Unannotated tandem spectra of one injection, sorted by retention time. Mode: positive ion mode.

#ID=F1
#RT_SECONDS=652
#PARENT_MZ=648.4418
MZ           Int.
117.090      18
157.102      11
174.073      18
175.070      10
175.133      18
203.091      11
215.146      19
261.135      10
313.194      13
331.212      11
337.106      191
338.111      26
351.724      11
371.245      13
380.244      36
380.754      10
389.248      25
400.261      11
409.268      38
409.768      26
438.286      33
438.789      19
447.291      43
448.299      13
467.315      21
467.810      13
496.333      22
505.336      44
563.378      37
564.376      10
583.395      12
621.418      25
622.425      14
648.443      1000
END

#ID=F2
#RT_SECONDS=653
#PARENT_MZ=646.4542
MZ           Int.
117.091      271
174.067      264
175.132      372
203.091      255
232.112      312
313.202      271
331.207      235
337.103      990
342.220      336
351.225      444
371.237      317
380.247      382
380.750      238
389.248      543
409.268      575
409.772      509
438.288      387
438.788      409
447.292      771
467.314      329
467.813      277
496.330      233
496.823      216
505.333      981
506.335      250
525.351      562
545.364      247
554.362      257
563.377      1000
564.383      289
621.418      658
622.420      264
END

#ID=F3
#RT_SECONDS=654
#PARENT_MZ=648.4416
MZ           Int.
87.044       10
117.090      32
155.077      11
157.101      10
157.126      11
174.072      9
175.131      12
186.121      9
233.180      11
337.105      123
338.105      18
371.238      14
380.248      20
380.742      11
389.253      31
409.261      46
409.767      12
438.290      33
438.791      13
447.292      80
467.306      30
467.813      19
496.336      22
496.834      16
505.338      31
525.355      12
554.370      15
563.382      24
621.417      24
622.440      10
648.442      1000
END

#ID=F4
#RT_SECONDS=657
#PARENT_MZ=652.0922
MZ           Int.
337.104      450
338.108      68
648.106      62
648.442      874
648.776      1000
649.110      614
649.444      198
649.781      72
650.115      32
END

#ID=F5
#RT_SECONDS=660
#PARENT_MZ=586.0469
MZ           Int.
337.098      47
455.989      85
475.995      85
558.019      1000
559.023      111
586.054      360
END

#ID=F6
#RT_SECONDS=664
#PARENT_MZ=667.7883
MZ           Int.
115.077      19
117.090      22
174.070      24
249.062      22
291.218      24
313.195      19
331.207      16
350.223      15
380.238      45
389.253      40
409.266      24
438.287      64
438.788      18
445.276      18
447.293      62
448.297      17
467.309      30
467.807      21
496.337      23
496.835      17
506.333      21
516.347      19
561.358      16
563.371      21
621.434      38
622.419      16
665.428      17
666.210      15
667.788      1000
END

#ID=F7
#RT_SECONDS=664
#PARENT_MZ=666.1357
MZ           Int.
115.073      403
117.091      338
157.105      275
175.134      338
203.089      439
232.119      272
330.850      266
351.223      420
371.239      259
380.240      285
389.249      692
409.265      682
438.289      928
438.793      800
446.286      312
447.287      731
467.312      452
467.808      456
487.327      305
496.325      403
496.830      295
505.339      866
525.350      649
554.866      252
555.372      436
563.369      420
564.386      439
583.900      292
612.421      285
621.425      583
663.461      1000
664.477      266
END

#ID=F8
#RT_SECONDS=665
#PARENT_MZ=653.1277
MZ           Int.
108.084      35
115.076      30
117.090      110
137.110      39
157.127      42
195.148      37
233.171      31
331.217      32
337.105      1000
338.110      162
389.253      34
445.274      36
447.301      41
505.346      39
563.371      52
621.427      45
END

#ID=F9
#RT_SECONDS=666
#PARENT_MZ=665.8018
MZ           Int.
99.082       277
117.088      332
174.069      247
175.132      294
261.133      237
273.189      237
342.215      323
371.241      469
380.242      254
380.749      243
389.253      829
409.266      1000
409.769      613
429.281      279
438.289      759
438.785      474
439.292      239
447.295      795
448.299      230
467.310      457
467.812      537
496.334      478
496.835      239
505.334      822
525.354      309
525.856      463
554.377      457
563.377      763
564.387      254
583.394      313
621.417      884
663.464      353
END

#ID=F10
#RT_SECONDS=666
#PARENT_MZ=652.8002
MZ           Int.
87.046       54
108.088      128
115.076      88
117.092      111
137.105      70
157.120      86
175.136      68
233.174      66
313.199      61
331.205      38
337.104      1000
338.070      40
338.108      186
339.115      83
371.236      42
389.249      57
447.295      48
505.334      77
563.389      47
621.419      94
649.105      55
649.460      44
END

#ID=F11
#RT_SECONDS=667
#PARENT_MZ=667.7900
MZ           Int.
99.081       11
117.091      20
157.105      16
157.124      14
175.132      28
186.124      13
203.095      11
313.196      17
331.213      13
351.218      15
371.239      10
380.246      35
380.738      15
389.254      38
409.266      45
409.772      19
438.288      40
438.794      16
447.294      49
448.293      18
467.306      26
467.810      29
468.317      11
496.331      36
496.828      15
505.335      27
525.348      25
525.856      12
554.371      14
554.871      15
563.378      25
564.382      11
583.400      11
621.419      38
622.426      24
667.789      1000
END

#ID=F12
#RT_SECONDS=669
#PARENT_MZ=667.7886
MZ           Int.
117.089      25
157.101      17
175.133      16
233.174      16
313.197      18
331.213      12
342.218      15
351.224      23
371.238      17
380.242      30
380.750      15
389.252      38
390.253      11
409.266      47
409.770      21
429.284      13
438.290      55
438.789      19
447.296      53
467.308      49
467.810      13
495.326      11
496.332      32
496.836      17
503.318      11
505.338      56
506.337      14
525.347      29
554.872      13
563.378      51
583.403      16
603.413      11
621.424      40
622.423      16
667.789      1000
END

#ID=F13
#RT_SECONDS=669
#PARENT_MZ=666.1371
MZ           Int.
87.045       239
117.088      493
157.102      380
175.133      464
186.122      231
203.091      259
313.198      338
342.214      255
351.224      288
371.237      246
380.247      697
380.745      473
389.253      935
390.258      291
400.264      231
409.267      562
409.767      252
438.290      718
438.789      565
447.297      957
448.300      377
466.302      258
467.305      437
467.807      342
496.328      457
496.830      412
505.332      950
525.351      336
525.860      266
554.376      275
554.873      311
563.375      1000
583.389      248
621.420      806
663.469      272
END

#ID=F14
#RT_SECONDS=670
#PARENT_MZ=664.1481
MZ           Int.
117.091      619
175.133      248
186.123      234
233.174      200
313.200      341
322.203      206
331.212      286
351.228      327
351.729      261
371.240      285
380.247      626
380.746      265
381.252      188
389.251      798
390.258      339
409.266      731
409.766      554
438.289      1000
438.792      632
439.288      208
447.293      957
448.297      407
466.310      224
467.310      788
467.811      498
496.329      814
496.833      483
505.333      796
525.353      347
525.855      315
554.365      218
554.875      242
563.375      566
583.391      346
621.419      709
622.422      264
END

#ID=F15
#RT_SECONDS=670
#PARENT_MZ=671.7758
MZ           Int.
286.883      36
505.334      44
563.378      34
621.421      40
667.783      74
668.126      1000
668.459      823
668.791      310
669.130      119
END

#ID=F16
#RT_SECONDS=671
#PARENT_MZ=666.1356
MZ           Int.
117.090      493
157.101      300
157.123      279
175.131      495
186.124      405
215.142      218
233.174      343
313.193      304
331.207      204
351.220      253
371.233      222
380.246      481
380.746      227
389.249      764
409.268      908
409.772      545
438.287      833
438.793      461
447.291      1000
448.299      212
467.309      807
467.812      355
468.322      221
496.326      439
496.830      374
505.336      854
506.342      297
525.349      527
525.853      267
563.376      619
583.396      227
621.421      795
622.423      283
END

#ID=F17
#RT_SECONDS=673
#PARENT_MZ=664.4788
MZ           Int.
117.090      525
175.132      204
186.123      424
215.145      200
233.175      332
313.199      683
322.205      245
331.208      261
342.216      375
351.225      461
351.727      295
371.244      687
380.243      817
380.751      215
389.253      612
409.266      889
409.768      387
410.272      251
429.283      277
438.288      941
438.791      454
447.295      930
448.297      224
467.311      1000
467.806      465
487.322      209
496.332      651
496.834      262
505.339      603
525.352      300
525.855      365
563.376      735
564.376      250
583.394      322
621.417      914
622.423      199
END

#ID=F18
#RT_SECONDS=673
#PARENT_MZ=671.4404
MZ           Int.
667.453      73
667.788      814
668.122      1000
668.457      655
668.791      292
669.129      100
669.455      32
END

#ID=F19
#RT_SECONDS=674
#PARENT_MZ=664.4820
MZ           Int.
117.091      279
157.104      266
175.130      467
186.123      413
233.172      219
244.158      191
331.212      346
342.218      317
351.225      353
380.247      385
389.252      795
390.253      266
409.269      776
409.772      501
438.290      858
438.791      275
445.280      254
447.293      1000
448.297      287
467.310      587
467.813      471
496.326      634
496.829      312
497.328      206
505.335      805
506.336      199
525.351      434
525.850      198
545.364      206
554.364      366
554.878      255
563.374      575
621.423      627
622.418      234
END

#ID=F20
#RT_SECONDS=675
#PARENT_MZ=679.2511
MZ           Int.
288.878      50
337.040      45
337.105      414
338.105      118
365.066      49
365.136      1000
366.141      180
676.791      43
677.118      66
677.409      118
677.475      68
END

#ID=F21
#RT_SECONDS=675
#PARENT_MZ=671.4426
MZ           Int.
667.455      70
667.790      809
668.122      1000
668.459      678
668.792      212
669.122      65
END

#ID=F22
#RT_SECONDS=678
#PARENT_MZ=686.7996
MZ           Int.
175.134      44
337.105      72
351.221      59
380.242      47
389.247      54
409.266      90
438.291      69
447.292      48
467.307      44
496.334      93
505.336      83
525.847      53
686.802      1000
END

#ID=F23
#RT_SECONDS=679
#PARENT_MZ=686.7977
MZ           Int.
117.091      34
157.121      30
215.143      27
232.113      26
337.100      33
342.220      53
380.248      56
387.232      27
389.253      29
409.266      64
409.773      42
438.289      48
447.294      74
467.301      42
487.316      30
505.337      53
506.331      28
524.332      25
525.351      42
525.855      39
563.380      43
621.412      70
677.427      31
679.467      58
680.463      25
686.804      1000
END

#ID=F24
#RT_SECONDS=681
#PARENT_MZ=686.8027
MZ           Int.
99.081       18
117.090      24
157.104      22
175.117      16
175.135      20
186.124      18
215.143      36
255.154      22
273.181      16
337.105      38
342.221      17
351.228      26
380.244      45
380.744      30
389.241      30
409.266      68
409.766      18
438.290      54
438.798      17
445.289      16
447.297      67
467.309      46
467.816      30
496.331      54
496.831      28
497.339      17
505.333      72
506.343      26
525.351      37
563.375      35
583.386      25
583.898      26
621.414      37
679.459      65
680.460      18
686.804      1000
END

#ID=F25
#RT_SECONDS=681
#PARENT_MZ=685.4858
MZ           Int.
81.031       282
115.074      317
117.090      885
174.070      286
175.131      606
203.094      359
215.146      554
244.164      313
273.186      275
313.201      286
331.215      296
337.105      380
351.224      638
371.240      603
380.241      773
389.252      878
409.268      843
437.273      310
438.287      1000
438.789      516
447.295      889
467.311      756
467.815      516
496.326      714
496.832      575
505.332      550
524.845      310
525.344      303
525.853      296
554.381      303
563.380      718
612.412      328
621.424      700
622.428      366
679.457      826
680.466      331
END

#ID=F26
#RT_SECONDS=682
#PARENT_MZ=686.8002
MZ           Int.
117.092      28
157.104      22
175.134      16
186.125      22
233.169      18
313.201      28
331.211      18
337.106      25
351.224      14
371.243      27
380.247      30
389.250      48
390.256      16
409.269      50
409.766      20
438.289      51
438.796      24
447.300      58
448.291      18
466.299      18
467.308      34
467.813      33
496.328      45
496.828      22
505.329      48
506.345      24
516.349      16
525.353      44
554.879      15
563.373      30
583.384      20
621.418      43
679.461      56
680.461      20
686.802      1000
END

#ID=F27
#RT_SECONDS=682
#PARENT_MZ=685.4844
MZ           Int.
87.046       275
99.081       249
117.092      264
175.134      705
186.123      617
244.162      254
331.210      239
337.104      413
351.219      373
380.247      602
389.250      715
409.267      741
409.774      474
429.278      249
438.287      544
438.792      333
439.296      463
447.294      959
448.293      277
467.311      773
467.811      680
496.329      1000
505.335      985
506.341      252
525.352      678
525.847      403
554.367      275
563.379      849
583.897      544
621.415      753
622.427      327
679.463      693
680.464      305
END

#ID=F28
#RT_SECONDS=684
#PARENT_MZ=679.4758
MZ           Int.
99.082       65
108.087      38
117.091      93
175.130      71
233.176      45
322.208      46
331.210      44
337.105      430
338.109      55
351.227      85
365.137      1000
366.138      220
371.242      60
380.249      58
380.745      55
389.254      111
409.269      120
409.763      39
410.271      46
438.292      104
438.789      70
447.294      110
467.309      96
467.813      61
487.327      44
496.332      102
496.837      66
505.337      66
525.352      91
563.378      59
603.407      52
621.420      82
676.785      39
677.116      91
677.425      102
677.788      51
END

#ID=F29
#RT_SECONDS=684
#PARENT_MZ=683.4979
MZ           Int.
117.089      431
175.132      440
233.172      209
313.201      301
337.104      442
342.218      276
351.224      319
365.135      666
366.141      727
367.141      204
371.241      213
380.249      736
380.752      317
389.253      774
409.268      913
409.770      232
438.288      824
438.790      684
447.292      816
448.296      238
467.309      910
467.813      351
496.333      443
496.834      472
505.341      767
525.348      574
525.853      265
554.377      275
554.872      258
561.362      201
563.378      567
583.393      225
621.416      465
622.418      339
679.462      1000
680.463      287
END

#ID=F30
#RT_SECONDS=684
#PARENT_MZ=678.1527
MZ           Int.
108.083      43
117.090      132
157.124      42
175.133      64
186.125      65
233.180      58
243.103      44
270.876      33
288.882      54
331.211      33
337.105      555
338.103      89
342.229      38
351.225      40
365.136      1000
366.139      178
380.245      97
389.253      69
409.269      154
409.773      45
429.276      45
438.286      175
438.788      57
447.294      143
467.313      132
467.807      75
487.328      33
496.326      148
505.335      50
506.335      42
525.356      53
554.370      37
563.382      53
583.394      35
603.922      37
621.424      81
END

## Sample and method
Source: Homo sapiens
Mass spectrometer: maXis
Preparation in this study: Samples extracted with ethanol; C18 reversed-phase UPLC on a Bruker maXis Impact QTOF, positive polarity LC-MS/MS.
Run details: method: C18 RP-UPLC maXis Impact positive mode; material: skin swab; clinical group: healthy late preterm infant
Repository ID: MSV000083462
